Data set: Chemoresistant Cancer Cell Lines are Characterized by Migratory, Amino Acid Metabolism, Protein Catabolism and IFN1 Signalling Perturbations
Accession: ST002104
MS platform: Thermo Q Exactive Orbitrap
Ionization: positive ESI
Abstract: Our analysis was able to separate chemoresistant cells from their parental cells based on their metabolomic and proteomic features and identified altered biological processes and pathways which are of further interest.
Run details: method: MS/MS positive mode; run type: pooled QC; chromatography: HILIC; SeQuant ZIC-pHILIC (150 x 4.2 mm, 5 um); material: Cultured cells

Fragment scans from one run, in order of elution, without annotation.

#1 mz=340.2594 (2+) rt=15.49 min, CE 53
mz=55.0545 int=11.66
mz=82.0652 int=13.40
mz=83.0493 int=8.12
mz=83.0856 int=21.64
mz=100.1122 int=98.34
mz=110.0601 int=10.97
mz=111.0442 int=15.49
mz=128.0707 int=12.52
mz=163.6437 int=13.40
mz=182.1541 int=32.47
mz=209.1649 int=23.06
mz=210.1490 int=60.35
mz=211.1522 int=7.20
mz=213.1780 int=27.98
mz=227.1753 int=32.15
mz=227.6772 int=7.71
mz=228.1591 int=7.04
mz=276.7278 int=98.83
mz=277.2294 int=29.98
mz=277.7310 int=7.00
mz=326.2800 int=9.67
mz=331.2540 int=19.38
mz=331.7556 int=8.12
mz=340.2595 int=100.00
mz=343.3066 int=50.98
mz=344.3089 int=10.83
mz=452.3594 int=31.52
mz=453.3572 int=11.22

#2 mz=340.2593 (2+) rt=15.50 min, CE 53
mz=55.0545 int=10.13
mz=82.0652 int=11.46
mz=83.0492 int=7.91
mz=83.0856 int=20.32
mz=100.1123 int=100.00
mz=109.9827 int=10.39
mz=110.0604 int=9.20
mz=111.0443 int=14.86
mz=128.0708 int=13.55
mz=163.6439 int=13.48
mz=182.1540 int=33.91
mz=209.1649 int=21.98
mz=210.1490 int=55.27
mz=211.1519 int=8.64
mz=213.0096 int=10.50
mz=213.1781 int=27.42
mz=227.1752 int=34.52
mz=227.6774 int=8.06
mz=276.7277 int=84.13
mz=277.2293 int=28.32
mz=326.2793 int=12.21
mz=331.2540 int=20.69
mz=331.7555 int=11.07
mz=340.2593 int=87.26
mz=343.3065 int=45.56
mz=344.3095 int=11.27
mz=452.3594 int=28.56
mz=453.3566 int=11.55

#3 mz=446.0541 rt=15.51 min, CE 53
mz=71.0372 int=51.95
mz=73.0340 int=13.87
mz=84.9154 int=10.33
mz=88.0636 int=51.27
mz=90.0607 int=12.52
mz=92.0585 int=42.60
mz=177.0435 int=90.04
mz=179.0405 int=100.00
mz=181.0378 int=24.80
mz=200.9889 int=9.13
mz=281.0697 int=10.93
mz=283.0521 int=13.73
mz=285.0484 int=52.44
mz=287.0443 int=40.77
mz=338.0508 int=21.75
mz=340.0468 int=21.66
mz=395.9735 int=10.64

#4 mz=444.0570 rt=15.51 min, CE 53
mz=71.0371 int=48.10
mz=73.0342 int=9.22
mz=75.8865 int=8.51
mz=88.0637 int=21.46
mz=96.1027 int=9.14
mz=136.0615 int=12.15
mz=141.9208 int=11.53
mz=177.0434 int=100.00
mz=179.0410 int=64.84
mz=250.0925 int=20.86
mz=283.0502 int=39.79
mz=285.0469 int=41.80
mz=336.0525 int=21.47
mz=338.0508 int=21.68
mz=338.2134 int=10.14
mz=340.0466 int=12.01

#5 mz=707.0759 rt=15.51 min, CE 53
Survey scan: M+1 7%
mz=71.0371 int=11.52
mz=88.0636 int=7.15
mz=177.0435 int=41.36
mz=179.0404 int=4.23
mz=230.0464 int=6.92
mz=283.0498 int=100.00
mz=285.0470 int=19.85
mz=336.0530 int=44.43
mz=338.0502 int=10.81
mz=389.0568 int=2.57

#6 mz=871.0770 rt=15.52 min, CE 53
mz=71.0372 int=16.35
mz=88.0640 int=12.94
mz=92.0574 int=28.39
mz=177.0434 int=77.29
mz=179.0408 int=44.68
mz=181.0383 int=9.15
mz=283.0501 int=70.80
mz=285.0466 int=91.41
mz=287.0442 int=29.96
mz=336.0526 int=63.57
mz=337.0540 int=14.29
mz=338.0502 int=100.00
mz=339.0489 int=14.28
mz=340.0477 int=53.76
mz=342.0449 int=8.14
mz=389.0566 int=22.35
mz=390.0547 int=23.46
mz=391.0536 int=96.39
mz=392.0524 int=54.44
mz=393.0506 int=40.53
mz=419.0515 int=13.24
mz=442.0588 int=15.21
mz=444.0566 int=64.45
mz=445.0552 int=36.01
mz=446.0555 int=35.06
mz=497.0608 int=8.72
mz=550.0645 int=10.28
mz=711.0656 int=9.63

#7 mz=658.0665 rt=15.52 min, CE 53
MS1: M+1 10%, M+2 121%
mz=51.0146 int=3.84
mz=65.0730 int=4.25
mz=71.0370 int=16.75
mz=88.0639 int=9.40
mz=92.0597 int=23.40
mz=110.9420 int=4.68
mz=177.0432 int=46.00
mz=179.0406 int=33.81
mz=181.0375 int=7.95
mz=230.0455 int=5.98
mz=283.0496 int=66.55
mz=285.0470 int=100.00
mz=287.0438 int=43.90
mz=336.0526 int=19.12
mz=338.0506 int=36.28
mz=340.0459 int=16.48
mz=554.0204 int=5.03

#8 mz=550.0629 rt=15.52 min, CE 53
mz=70.9955 int=5.17
mz=71.0371 int=17.71
mz=76.0868 int=6.93
mz=88.0637 int=19.18
mz=89.0393 int=5.00
mz=100.0477 int=4.19
mz=177.0435 int=100.00
mz=179.0406 int=38.35
mz=283.0498 int=54.88
mz=285.0471 int=53.42
mz=287.0444 int=9.59
mz=336.0519 int=23.88
mz=338.0509 int=41.65
mz=340.0467 int=6.34
mz=362.6568 int=4.78
mz=389.0608 int=5.68
mz=516.0844 int=4.93

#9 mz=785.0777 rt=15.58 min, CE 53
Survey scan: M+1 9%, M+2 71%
mz=92.0601 int=2.61
mz=108.0115 int=3.96
mz=126.0220 int=98.58
mz=127.0252 int=3.00
mz=128.0178 int=3.85
mz=143.0485 int=100.00
mz=144.0518 int=2.15
mz=145.0440 int=4.77
mz=160.0750 int=13.88
mz=196.0518 int=4.46
mz=249.0547 int=9.44
mz=251.0515 int=7.92
mz=355.0618 int=2.38
mz=357.0579 int=4.63
mz=359.0554 int=2.39
mz=410.0616 int=2.10

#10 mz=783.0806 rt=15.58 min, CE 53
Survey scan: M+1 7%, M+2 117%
mz=108.0112 int=3.63
mz=126.0220 int=99.95
mz=128.0177 int=2.20
mz=143.0486 int=100.00
mz=145.0441 int=2.24
mz=160.0750 int=12.65
mz=196.0518 int=5.40
mz=249.0547 int=10.38
mz=251.0519 int=5.97
mz=355.0612 int=3.62
mz=357.0585 int=4.61
mz=410.0612 int=3.07

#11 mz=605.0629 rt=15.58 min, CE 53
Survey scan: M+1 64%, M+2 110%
mz=71.0371 int=25.24
mz=82.0246 int=4.77
mz=88.0637 int=12.01
mz=148.0041 int=6.45
mz=169.9857 int=5.51
mz=177.0438 int=97.51
mz=179.0404 int=90.72
mz=181.0376 int=11.74
mz=283.0498 int=56.10
mz=284.0478 int=6.54
mz=285.0468 int=100.00
mz=287.0456 int=43.29
mz=336.0545 int=26.15
mz=338.0506 int=51.86
mz=340.0466 int=33.67
mz=391.0530 int=13.33
mz=393.0495 int=8.62
mz=444.0537 int=11.10
mz=446.0539 int=6.87
mz=497.0533 int=8.52
mz=503.0467 int=5.06
mz=526.9910 int=6.28
mz=562.6915 int=6.81

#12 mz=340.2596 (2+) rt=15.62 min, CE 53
mz=55.0544 int=8.35
mz=82.0652 int=11.57
mz=83.0856 int=18.77
mz=100.0758 int=8.17
mz=100.1122 int=100.00
mz=109.9828 int=7.84
mz=110.0602 int=10.14
mz=111.0442 int=13.24
mz=128.0706 int=11.31
mz=163.6438 int=10.22
mz=182.1539 int=30.10
mz=209.1648 int=23.74
mz=210.1490 int=56.69
mz=211.1523 int=8.35
mz=213.1779 int=31.96
mz=226.1916 int=7.17
mz=227.1754 int=32.62
mz=276.7277 int=83.79
mz=277.2293 int=32.08
mz=277.7313 int=9.38
mz=326.2808 int=12.74
mz=331.2540 int=21.41
mz=331.7555 int=11.43
mz=340.2592 int=82.08
mz=343.3065 int=47.75
mz=344.3103 int=11.67
mz=452.3592 int=24.90
mz=453.3548 int=10.79
